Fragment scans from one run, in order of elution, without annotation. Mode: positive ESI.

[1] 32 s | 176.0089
77.000 0.07; 77.988 0.06; 79.020 0.03; 85.985 0.03; 86.002 0.22; 95.009 1.00; 95.998 0.10; 97.995 0.03; 99.005 0.10; 104.015 0.80; 105.008 0.03; 108.009 0.04; 109.022 0.03; 109.987 0.08; 115.937 0.03; 116.005 0.31; 118.946 0.02; 118.994 0.03; 120.961 0.02; 125.010 0.35; 137.004 0.02; 146.007 0.09; 146.048 0.04; 147.004 0.07; 158.038 0.03

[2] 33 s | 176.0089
69.991 0.04; 76.999 0.11; 86.004 0.39; 86.993 0.08; 95.008 1.00; 95.997 0.20; 97.997 0.02; 100.105 0.02; 104.014 0.76; 106.998 0.04; 107.989 0.05; 109.888 0.05; 109.994 0.03; 112.014 0.06; 116.006 0.38; 125.013 0.05; 136.998 0.03; 146.007 0.14; 147.007 0.04; 152.954 0.03

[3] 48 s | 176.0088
76.996 0.03; 77.994 0.05; 79.018 0.02; 86.003 0.30; 86.995 0.15; 87.923 0.02; 87.994 0.04; 88.028 0.01; 95.009 1.00; 95.039 0.02; 95.116 0.03; 95.998 0.07; 96.015 0.04; 102.949 0.02; 104.013 0.50; 105.011 0.03; 107.002 0.03; 109.988 0.03; 116.004 0.18; 116.109 0.04; 125.009 0.02; 136.995 0.02; 146.009 0.01; 155.940 0.02; 156.985 0.02

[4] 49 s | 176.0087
76.998 0.03; 85.878 0.01; 86.003 0.43; 86.097 0.03; 86.993 0.15; 88.973 0.03; 95.008 1.00; 95.042 0.02; 95.087 0.02; 96.002 0.14; 97.994 0.04; 99.006 0.03; 100.983 0.03; 104.014 0.61; 106.996 0.04; 116.005 0.27; 118.000 0.06; 120.002 0.04; 120.961 0.05; 125.010 0.15; 134.014 0.03; 136.956 0.02; 137.002 0.09; 146.007 0.11

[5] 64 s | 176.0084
76.998 0.06; 77.975 0.03; 77.989 0.03; 85.964 0.04; 86.005 0.11; 86.989 0.06; 87.999 0.03; 88.934 0.03; 89.886 0.04; 94.901 0.03; 95.009 1.00; 99.002 0.06; 104.014 0.43; 107.004 0.07; 116.006 0.20; 120.044 0.02; 125.011 0.15; 146.007 0.12

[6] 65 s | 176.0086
74.974 0.03; 76.998 0.05; 86.004 0.23; 86.993 0.02; 87.993 0.04; 95.009 1.00; 95.999 0.14; 97.002 0.02; 104.014 0.18; 115.905 0.01; 116.008 0.15; 117.996 0.03; 120.959 0.02; 125.009 0.17; 126.003 0.03; 146.007 0.06

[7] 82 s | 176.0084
79.018 0.03; 85.969 0.02; 86.002 0.33; 86.993 0.25; 88.993 0.05; 92.921 0.03; 95.010 1.00; 95.049 0.05; 95.120 0.02; 95.998 0.20; 100.126 0.02; 104.014 0.71; 105.012 0.03; 107.002 0.06; 108.990 0.05; 111.957 0.06; 116.004 0.24; 120.004 0.04; 120.958 0.06; 125.010 0.08; 137.103 0.07; 146.006 0.08; 147.182 0.02

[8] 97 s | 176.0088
73.978 0.04; 78.980 0.06; 79.022 0.03; 86.002 0.26; 86.994 0.10; 93.016 0.02; 95.008 1.00; 95.997 0.04; 96.010 0.10; 97.003 0.05; 104.013 0.54; 105.013 0.04; 108.010 0.05; 113.018 0.09; 115.979 0.05; 116.004 0.43; 116.125 0.03; 116.843 0.04; 117.001 0.07; 118.994 0.04; 125.000 0.04; 146.007 0.05; 152.990 0.02; 173.951 0.06

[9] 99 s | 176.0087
74.974 0.03; 77.071 0.04; 81.995 0.05; 86.003 0.44; 86.043 0.03; 86.082 0.02; 86.993 0.15; 94.979 0.03; 95.009 1.00; 96.000 0.13; 97.005 0.11; 99.004 0.05; 104.013 0.62; 105.010 0.09; 106.998 0.04; 108.995 0.04; 109.991 0.05; 113.019 0.05; 116.007 0.28; 116.994 0.17; 118.001 0.05; 118.945 0.08; 120.963 0.03; 125.009 0.19; 139.023 0.03; 146.009 0.11

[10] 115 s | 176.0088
74.975 0.05; 86.002 0.28; 86.990 0.05; 87.928 0.04; 95.008 1.00; 104.014 0.54; 104.135 0.02; 104.934 0.06; 107.002 0.05; 107.018 0.05; 108.990 0.08; 112.051 0.05; 116.005 0.56; 117.004 0.12; 118.988 0.04; 125.012 0.08; 129.009 0.04; 146.005 0.04; 147.005 0.05

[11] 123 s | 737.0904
171.001 0.07; 193.019 0.03; 222.995 0.06; 229.038 0.10; 255.015 0.06; 268.997 0.03; 287.012 0.04; 327.016 0.08; 345.024 0.28; 363.038 0.68; 375.027 0.05; 381.048 0.75; 382.047 0.09; 386.049 0.07; 387.034 0.08; 405.040 0.36; 415.040 0.04; 423.040 1.00; 424.045 0.21; 425.045 0.04; 433.036 0.07; 441.051 0.25; 442.051 0.06; 447.052 0.06; 461.042 0.11; 462.040 0.05; 465.057 0.04; 483.057 0.06; 485.028 0.05; 503.044 0.22; 504.045 0.04; 521.063 0.35; 522.078 0.04; 581.059 0.94; 582.063 0.17; 599.073 0.09

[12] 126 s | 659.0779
153.059 0.08; 181.120 0.10; 224.995 0.08; 226.992 0.10; 255.018 0.20; 289.034 0.12; 309.008 0.09; 327.021 0.28; 328.014 0.10; 345.022 0.21; 346.039 0.16; 362.947 0.08; 363.036 0.46; 364.045 0.20; 381.049 0.60; 382.049 0.18; 391.021 0.12; 399.181 0.09; 404.141 0.09; 405.035 0.14; 406.039 0.11; 418.049 0.07; 423.040 1.00; 424.046 0.11; 431.020 0.14; 440.979 0.08; 441.030 0.09; 441.970 0.09; 443.029 0.21; 447.049 0.09; 461.045 0.17; 465.063 0.10; 521.054 0.48; 581.057 0.32; 582.053 0.13; 599.073 0.08

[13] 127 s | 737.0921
211.029 0.03; 229.037 0.09; 241.000 0.04; 255.017 0.08; 287.007 0.04; 321.028 0.04; 327.017 0.07; 345.026 0.34; 346.031 0.05; 357.021 0.05; 363.039 0.56; 364.049 0.08; 375.032 0.04; 380.960 0.05; 381.048 0.60; 382.044 0.06; 387.035 0.07; 391.030 0.05; 405.049 0.17; 417.045 0.04; 423.041 1.00; 424.046 0.16; 425.046 0.09; 433.026 0.04; 441.006 0.05; 441.050 0.26; 443.026 0.04; 461.038 0.15; 462.049 0.05; 465.053 0.04; 483.048 0.04; 503.048 0.14; 521.058 0.31; 581.063 0.70; 582.072 0.11; 599.075 0.08

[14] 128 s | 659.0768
152.990 0.22; 175.011 0.16; 193.014 0.21; 211.028 0.24; 212.000 0.13; 236.987 0.14; 241.007 0.15; 255.019 0.50; 263.003 0.12; 289.138 0.12; 301.166 0.14; 305.016 0.17; 326.973 0.11; 332.983 0.20; 344.066 0.18; 345.044 0.32; 348.039 0.14; 362.818 0.18; 363.037 0.64; 365.027 0.18; 380.963 0.14; 381.052 0.48; 401.017 0.11; 405.043 0.20; 415.028 0.15; 423.039 1.00; 423.433 0.17; 424.035 0.19; 433.046 0.16; 441.058 0.47; 461.044 0.40; 465.055 0.12; 503.054 0.17; 521.062 0.35; 581.051 0.12; 581.104 0.15

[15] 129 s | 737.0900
152.995 0.02; 211.027 0.07; 222.991 0.05; 229.040 0.15; 237.006 0.04; 244.986 0.03; 255.021 0.08; 286.999 0.04; 327.018 0.14; 345.026 0.37; 346.030 0.07; 363.039 0.62; 364.048 0.10; 381.050 0.56; 382.053 0.07; 387.053 0.05; 405.043 0.24; 406.052 0.04; 413.894 0.03; 415.044 0.02; 423.043 1.00; 424.047 0.14; 431.031 0.04; 433.044 0.08; 441.053 0.25; 442.053 0.04; 459.065 0.03; 461.039 0.10; 465.045 0.03; 483.052 0.06; 503.054 0.17; 521.055 0.16; 522.067 0.05; 581.064 0.69; 582.069 0.17; 599.062 0.06

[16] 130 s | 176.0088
76.998 0.12; 77.987 0.05; 86.003 0.12; 86.992 0.08; 87.992 0.02; 88.920 0.02; 94.944 0.01; 95.009 1.00; 95.117 0.01; 95.999 0.19; 98.131 0.03; 99.986 0.02; 104.014 0.52; 106.997 0.02; 107.126 0.02; 116.006 0.16; 117.918 0.01; 125.011 0.06; 126.007 0.03; 129.008 0.02; 137.002 0.02; 146.005 0.03; 147.007 0.05

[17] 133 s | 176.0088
86.003 0.20; 86.992 0.10; 95.009 1.00; 95.097 0.02; 95.982 0.05; 95.997 0.04; 97.003 0.04; 104.014 0.38; 104.073 0.02; 105.014 0.04; 107.002 0.13; 107.989 0.03; 116.005 0.46; 116.998 0.06; 117.999 0.05; 118.991 0.03; 125.011 0.03; 146.006 0.28

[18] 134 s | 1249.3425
71.048 0.01; 85.028 0.04; 97.029 0.01; 129.056 0.02; 317.064 1.00; 318.068 0.17; 319.070 0.03; 479.117 0.13; 480.118 0.03; 625.171 0.03; 626.179 0.02

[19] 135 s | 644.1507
71.047 0.25; 88.021 0.05; 129.049 0.05; 140.984 0.14; 143.002 0.05; 146.999 0.04; 161.011 0.10; 179.016 0.17; 195.016 0.06; 219.018 0.15; 220.022 0.06; 237.020 0.09; 245.030 0.05; 258.955 0.05; 302.043 0.13; 317.064 1.00; 318.068 0.11; 341.063 0.10; 365.068 0.08; 391.036 0.44; 392.036 0.21; 409.051 0.61; 410.045 0.14; 413.105 0.05; 433.042 0.17; 434.053 0.06; 446.052 0.07; 459.055 0.06; 490.097 0.40; 491.103 0.14; 517.065 0.16; 518.052 0.05; 535.096 0.05; 568.731 0.07; 571.114 0.09; 571.597 0.06

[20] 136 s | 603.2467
79.021 0.10; 122.035 0.05; 123.041 0.03; 124.048 0.03; 131.050 0.04; 135.083 0.07; 137.004 0.03; 137.059 1.00; 138.066 0.04; 151.071 0.04; 163.074 0.19; 167.070 0.68; 168.075 0.04; 175.075 0.10; 181.089 0.06; 187.074 0.03; 189.092 0.09; 193.086 0.09; 203.108 0.07; 204.113 0.04; 205.092 0.04; 207.096 0.04; 219.100 0.03; 233.096 0.04; 251.128 0.03; 293.115 0.03; 317.068 0.03; 325.142 0.12; 338.208 0.03; 341.063 0.04; 357.169 0.36; 358.176 0.06; 375.180 0.37; 376.183 0.14; 391.039 0.04; 476.091 0.04

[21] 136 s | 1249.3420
85.028 0.04; 99.049 0.01; 129.055 0.03; 147.068 0.02; 316.984 0.02; 317.065 1.00; 318.069 0.15; 319.071 0.04; 463.128 0.01; 479.119 0.15; 480.120 0.03; 625.183 0.05

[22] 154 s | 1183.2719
79.022 0.09; 135.042 0.01; 137.022 0.06; 139.037 0.03; 153.053 0.18; 154.055 0.02; 163.038 0.02; 181.051 0.08; 187.035 0.02; 201.057 0.02; 203.035 0.02; 213.018 0.02; 245.042 0.03; 249.053 0.09; 250.057 0.02; 253.047 0.14; 254.057 0.02; 267.061 0.04; 268.070 0.02; 277.048 0.10; 278.055 0.05; 295.059 0.52; 296.063 0.11; 297.068 0.01; 311.096 0.03; 323.054 0.18; 324.058 0.06; 327.085 0.08; 355.080 1.00; 356.082 0.21; 357.090 0.02; 411.066 0.02; 493.109 0.02; 535.125 0.04; 536.136 0.02; 553.129 0.04

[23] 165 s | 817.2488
191.068 0.02; 309.077 0.02; 311.094 0.01; 321.112 0.01; 334.082 0.02; 345.074 0.01; 346.080 0.02; 347.091 0.03; 349.106 0.09; 350.112 0.02; 353.139 0.01; 363.086 0.03; 363.119 0.02; 377.104 0.10; 378.110 0.13; 379.112 0.03; 381.133 0.18; 382.136 0.04; 394.102 0.02; 409.129 1.00; 410.131 0.20; 411.136 0.03

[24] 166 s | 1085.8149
191.068 0.03; 311.089 0.04; 349.103 0.03; 353.141 0.03; 363.120 0.04; 378.113 0.04; 381.132 0.80; 382.136 0.21; 383.145 0.07; 409.128 1.00; 410.131 0.26; 411.143 0.07; 435.071 0.02; 453.083 0.06; 455.077 0.03; 465.081 0.08; 483.093 0.10; 484.102 0.07; 501.103 0.09; 502.106 0.03; 650.176 0.16; 650.677 0.07; 651.180 0.04; 651.679 0.03; 659.182 0.34; 659.680 0.25; 660.181 0.13; 660.692 0.07; 873.209 0.06; 877.210 0.02; 891.217 0.25; 892.224 0.09; 893.228 0.04; 894.236 0.03; 909.235 0.16; 910.239 0.09

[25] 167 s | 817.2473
133.089 0.05; 137.022 0.04; 144.077 0.05; 177.053 0.08; 178.060 0.04; 185.065 0.04; 191.067 0.09; 241.928 0.04; 248.045 0.04; 253.077 0.04; 303.067 0.07; 307.123 0.05; 330.147 0.04; 334.088 0.05; 335.091 0.06; 341.075 0.05; 345.075 0.04; 347.092 0.04; 349.103 0.13; 353.132 0.08; 363.093 0.09; 364.114 0.07; 371.207 0.04; 376.096 0.05; 377.104 0.27; 378.111 0.04; 379.105 0.10; 381.132 0.35; 409.129 1.00; 410.137 0.36; 411.131 0.09; 441.115 0.37; 442.117 0.06; 551.098 0.04; 555.131 0.05; 573.215 0.06

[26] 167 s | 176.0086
77.988 0.07; 86.003 0.68; 86.104 0.06; 86.993 0.15; 94.982 0.08; 95.009 0.82; 96.001 0.41; 97.005 0.09; 97.996 0.06; 98.993 0.09; 104.013 1.00; 108.994 0.05; 116.004 0.38; 116.994 0.08; 118.988 0.10; 125.011 0.15; 126.014 0.06; 146.010 0.26

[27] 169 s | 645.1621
79.021 0.02; 135.045 0.03; 137.021 0.02; 153.054 0.50; 154.056 0.05; 163.041 0.02; 186.029 0.02; 201.056 0.04; 219.083 0.02; 221.061 0.09; 222.065 0.02; 223.075 0.02; 225.053 0.12; 226.059 0.01; 237.091 0.03; 239.070 0.05; 247.075 0.03; 249.055 0.24; 250.055 0.04; 251.069 0.02; 253.050 0.24; 254.055 0.04; 265.086 0.03; 267.064 0.13; 268.076 0.05; 276.260 0.02; 277.050 0.13; 278.055 0.03; 281.043 0.03; 295.060 1.00; 296.064 0.13; 297.068 0.02; 323.056 0.15; 327.085 0.07; 355.082 0.77; 356.086 0.10

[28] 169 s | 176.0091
76.997 0.07; 86.002 0.22; 86.994 0.10; 93.959 0.02; 94.984 0.04; 95.009 1.00; 95.070 0.03; 95.132 0.01; 95.997 0.06; 97.010 0.07; 100.979 0.03; 104.014 0.49; 104.132 0.02; 105.009 0.02; 107.004 0.03; 109.901 0.02; 113.023 0.02; 116.007 0.21; 116.084 0.03; 116.994 0.07; 118.994 0.02; 125.010 0.04; 126.006 0.07; 146.011 0.03; 152.987 0.02; 154.922 0.01

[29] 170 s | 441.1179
107.047 0.03; 135.045 0.04; 163.040 0.03; 167.033 0.07; 176.010 0.04; 185.062 0.04; 187.039 0.03; 191.033 0.05; 191.084 0.04; 201.054 0.03; 219.027 0.10; 219.083 0.03; 237.042 0.03; 247.075 0.03; 249.037 0.40; 275.067 0.03; 279.066 0.06; 279.102 0.03; 292.070 0.06; 296.063 0.03; 297.071 0.03; 297.110 0.04; 303.062 0.03; 307.065 0.05; 307.098 0.11; 308.071 0.04; 320.068 0.05; 321.078 0.04; 325.111 0.08; 335.089 0.05; 337.070 0.05; 353.102 0.22; 354.102 0.05; 368.096 0.03; 381.099 0.03; 441.119 1.00

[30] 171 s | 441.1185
135.043 0.04; 149.023 0.05; 155.050 0.03; 157.064 0.04; 163.037 0.05; 167.034 0.11; 171.043 0.03; 176.008 0.04; 183.046 0.03; 191.034 0.07; 191.089 0.04; 201.055 0.05; 214.062 0.04; 219.029 0.15; 219.075 0.05; 234.017 0.03; 247.074 0.04; 249.039 0.45; 250.046 0.05; 263.080 0.03; 267.066 0.04; 275.066 0.04; 279.067 0.12; 292.070 0.05; 303.066 0.04; 307.064 0.09; 307.097 0.06; 320.066 0.04; 325.111 0.05; 335.091 0.08; 337.072 0.05; 353.106 0.23; 368.097 0.04; 381.099 0.06; 383.111 0.04; 441.119 1.00

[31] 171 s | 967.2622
391.080 0.11; 392.085 0.02; 407.074 0.23; 408.079 0.05; 422.044 0.01; 422.095 0.07; 423.071 0.01; 441.115 0.01; 443.130 0.02; 463.105 0.02; 495.129 1.00; 496.134 0.18; 497.135 0.03

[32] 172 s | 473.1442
135.045 0.04; 165.055 0.03; 167.033 0.06; 173.061 0.03; 185.056 0.04; 187.041 0.04; 189.085 0.03; 191.031 0.05; 201.055 0.02; 204.012 0.02; 219.031 0.08; 220.076 0.02; 234.017 0.03; 237.036 0.02; 242.014 0.02; 249.040 0.16; 252.023 0.03; 269.039 0.03; 273.089 0.02; 280.076 0.02; 292.076 0.04; 293.084 0.03; 297.114 0.04; 303.065 0.02; 306.051 0.03; 307.062 0.10; 311.024 0.05; 320.064 0.04; 323.060 0.04; 325.097 0.03; 353.065 0.05; 353.100 0.16; 354.116 0.04; 381.099 0.05; 441.120 1.00; 442.121 0.20

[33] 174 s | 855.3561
109.105 0.09; 147.044 0.50; 183.031 0.17; 193.014 0.20; 195.133 0.07; 237.003 0.15; 237.999 0.08; 261.006 0.17; 278.997 0.08; 303.012 0.78; 304.019 0.13; 315.009 0.17; 316.012 0.08; 341.143 0.08; 357.024 0.09; 423.076 1.00; 424.050 0.11; 424.081 0.22; 449.119 0.07; 465.123 0.09; 479.143 0.20; 491.137 0.12; 543.130 0.87; 544.135 0.28; 545.143 0.09; 561.210 0.24; 587.178 0.07; 599.189 0.18; 617.215 0.21; 701.291 0.08; 717.322 0.10; 725.260 0.12; 737.258 0.10; 738.245 0.09; 819.327 0.11; 837.349 0.12

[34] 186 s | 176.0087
70.979 0.02; 72.993 0.02; 76.996 0.09; 77.990 0.05; 86.003 0.19; 86.992 0.05; 88.001 0.02; 88.995 0.01; 91.975 0.02; 95.009 1.00; 95.094 0.01; 95.996 0.03; 98.987 0.01; 100.936 0.01; 103.985 0.01; 104.014 0.37; 105.011 0.01; 107.993 0.02; 109.986 0.02; 113.021 0.03; 116.005 0.18; 118.949 0.02; 118.995 0.02; 125.010 0.04; 137.001 0.08; 146.007 0.04; 171.107 0.02

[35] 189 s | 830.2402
79.020 0.15; 396.131 0.13; 397.096 0.12; 409.108 0.20; 435.117 0.14; 437.106 0.19; 438.106 0.14; 439.115 0.14; 443.070 0.12; 451.120 0.28; 452.117 0.17; 465.095 0.35; 466.110 0.17; 479.110 0.20; 480.113 0.17; 507.112 0.80; 508.112 1.00; 509.124 0.38; 551.134 0.91; 552.140 1.00; 553.138 0.31; 577.151 0.16; 595.159 0.46; 596.167 0.38; 597.171 0.25; 611.157 0.37; 612.155 0.30; 613.167 0.23; 655.184 0.44; 656.185 0.68; 657.192 0.23; 715.206 0.53; 716.205 0.49; 717.208 0.24; 733.222 0.16; 734.221 0.26

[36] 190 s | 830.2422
79.021 0.13; 395.127 0.10; 409.102 0.11; 423.120 0.10; 424.131 0.09; 425.066 0.11; 433.111 0.11; 449.103 0.10; 451.120 0.17; 452.125 0.17; 465.105 0.18; 466.103 0.16; 467.106 0.09; 507.109 0.81; 508.115 0.54; 509.116 0.33; 510.126 0.11; 551.135 0.77; 552.139 1.00; 553.141 0.21; 554.149 0.11; 595.156 0.25; 596.167 0.34; 597.173 0.21; 611.150 0.28; 612.158 0.29; 613.169 0.14; 655.185 0.33; 656.192 0.46; 674.189 0.11; 715.203 0.18; 716.207 0.29; 717.217 0.14; 733.214 0.15; 734.215 0.14; 735.220 0.09

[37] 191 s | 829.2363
316.079 0.08; 395.132 0.12; 396.141 0.08; 401.064 0.10; 403.086 0.09; 406.117 0.10; 409.108 0.16; 415.098 0.10; 423.088 0.13; 423.122 0.13; 425.084 0.08; 433.105 0.10; 451.112 0.13; 453.093 0.08; 465.098 0.25; 466.110 0.12; 467.108 0.09; 479.113 0.18; 480.124 0.12; 507.110 0.79; 508.115 0.50; 509.121 0.20; 534.119 0.09; 542.141 0.09; 551.137 1.00; 552.143 0.58; 553.147 0.11; 595.157 0.38; 596.167 0.30; 611.144 0.14; 655.179 0.40; 656.186 0.22; 673.192 0.14; 715.208 0.47; 716.214 0.41; 733.209 0.10

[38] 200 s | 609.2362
85.063 0.04; 286.078 0.03; 295.098 0.04; 296.076 0.04; 297.107 0.05; 298.082 0.04; 307.092 0.04; 311.094 0.07; 315.082 0.04; 321.113 0.04; 323.095 0.06; 325.139 0.04; 326.111 0.14; 327.088 0.05; 327.120 0.13; 328.090 0.12; 329.100 0.08; 337.103 0.32; 338.107 0.08; 341.098 0.35; 342.104 0.12; 343.112 0.04; 351.119 0.07; 352.127 0.21; 353.136 0.14; 354.140 0.05; 355.151 0.04; 357.131 0.14; 359.108 0.05; 383.147 0.39; 384.148 0.05; 401.155 1.00; 402.163 0.13; 485.216 0.20; 486.219 0.04; 531.221 0.05

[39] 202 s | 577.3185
93.070 0.35; 95.086 0.63; 105.071 0.33; 109.062 0.50; 133.100 0.26; 137.059 0.45; 139.074 0.21; 143.082 0.21; 144.092 0.17; 145.062 0.25; 147.080 0.20; 147.114 0.45; 155.070 0.46; 157.102 0.39; 169.100 0.23; 171.116 0.40; 173.130 0.20; 183.080 0.18; 185.133 0.19; 187.109 0.18; 197.135 0.21; 213.127 0.63; 225.128 0.18; 227.144 0.35; 231.138 0.39; 237.140 0.21; 325.214 0.43; 326.212 0.17; 327.234 0.25; 417.274 0.18; 427.258 0.25; 435.289 0.34; 445.272 0.80; 463.285 1.00; 464.288 0.27; 481.293 0.39

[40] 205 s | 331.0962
107.003 0.14; 134.974 0.10; 148.993 0.08; 152.990 0.16; 156.018 0.09; 177.028 0.21; 180.041 0.09; 181.792 0.16; 182.023 0.24; 185.011 0.14; 186.020 0.09; 191.026 0.16; 197.033 0.09; 211.114 0.13; 212.024 0.16; 213.057 0.09; 215.036 0.09; 219.025 0.07; 226.069 0.08; 235.079 0.08; 240.026 0.14; 240.055 0.93; 241.053 0.10; 249.061 0.14; 249.087 0.09; 253.092 0.10; 259.073 0.11; 262.102 0.12; 271.047 0.12; 271.095 1.00; 272.100 0.12; 273.068 0.10; 280.098 0.25; 307.012 0.08; 315.018 0.10; 327.101 0.07

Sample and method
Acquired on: Maxis II HD Bruker q-TOF
Study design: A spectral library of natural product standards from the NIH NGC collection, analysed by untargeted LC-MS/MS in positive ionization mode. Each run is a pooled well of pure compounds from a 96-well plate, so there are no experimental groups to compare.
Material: 3-methoxy-1-(4-methoxy-1-benzofuran-5-yl)-3-phenylpropan-1-one
Run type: standard
Dataset: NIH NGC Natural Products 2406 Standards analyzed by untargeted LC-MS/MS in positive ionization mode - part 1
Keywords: Natural Products, NIH, Standards, Spectral libraries, Pure compounds
